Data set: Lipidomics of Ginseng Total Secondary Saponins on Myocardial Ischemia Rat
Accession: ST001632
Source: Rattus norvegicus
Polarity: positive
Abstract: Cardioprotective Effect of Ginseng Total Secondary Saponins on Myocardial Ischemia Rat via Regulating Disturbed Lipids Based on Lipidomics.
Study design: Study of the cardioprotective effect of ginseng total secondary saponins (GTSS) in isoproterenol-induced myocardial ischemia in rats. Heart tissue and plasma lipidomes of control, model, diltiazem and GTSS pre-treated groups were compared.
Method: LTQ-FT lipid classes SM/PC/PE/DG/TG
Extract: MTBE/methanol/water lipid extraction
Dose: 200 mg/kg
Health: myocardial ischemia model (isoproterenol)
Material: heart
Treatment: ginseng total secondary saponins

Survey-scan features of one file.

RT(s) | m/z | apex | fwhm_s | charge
1267 | 414.269 | 3.0e3 | 5 | -
1268 | 905.680 | 5.4e3 | 11 | -
1269 | 454.292 | 3.8e3 | 9 | -
1272 | 815.490 | 5.0e3 | 50 | -
1272 | 447.344 | 3.6e3 | 10 | -
1274 | 697.540 | 3.1e3 | 4 | -
1285 | 803.542 | 8.9e3 | 31 | -
1288 | 810.625 | 5.8e3 | 17 | -
1290 | 426.218 | 4.9e3 | 35 | -
1290 | 681.518 | 4.2e3 | 8 | -
1291 | 718.537 | 4.3e3 | 14 | -
1296 | 804.545 | 5.0e3 | 18 | -
1301 | 590.237 | 7.3e3 | 11 | -
1301 | 819.517 | 2.2e3 | 6 | -
1306 | 681.517 | 3.7e3 | 10 | -
1308 | 447.344 | 3.0e3 | 12 | -
1309 | 454.293 | 3.4e3 | 21 | -
1309 | 442.192 | 3.2e3 | 21 | -
1314 | 717.464 | 2.7e3 | 6 | -
1318 | 718.537 | 3.7e3 | 7 | -
1321 | 812.656 | 3.1e3 | 8 | -
1328 | 463.319 | 3.0e3 | 6 | -
1334 | 794.602 | 5.7e3 | 35 | -
1340 | 681.518 | 3.3e3 | 11 | -
1342 | 679.489 | 2.6e3 | 7 | -
1343 | 447.344 | 4.8e3 | 15 | -
1351 | 454.293 | 5.4e3 | 13 | -
1353 | 442.192 | 2.9e3 | 10 | -
1359 | 815.490 | 5.3e3 | 53 | -
1366 | 426.218 | 4.1e3 | 6 | -
1366 | 681.517 | 3.9e3 | 11 | -
1371 | 442.191 | 4.0e3 | 11 | -
1375 | 426.217 | 4.9e3 | 8 | -
1377 | 804.546 | 4.6e3 | 34 | -
1386 | 819.516 | 2.4e3 | 11 | -
1388 | 681.517 | 4.8e3 | 16 | -
1401 | 622.576 | 4.0e3 | 10 | -
1402 | 815.490 | 5.4e3 | 20 | 1
1403 | 442.192 | 3.0e3 | 8 | -
1403 | 591.239 | 2.5e3 | 6 | -
1404 | 588.409 | 2.4e3 | 8 | -
1405 | 827.438 | 3.1e3 | 11 | -
1413 | 681.518 | 2.1e3 | 6 | -
1420 | 905.679 | 3.1e3 | 8 | -
1423 | 414.269 | 3.4e3 | 9 | -
1427 | 463.318 | 2.8e3 | 6 | -
1436 | 429.240 | 9.5e3 | 11 | -
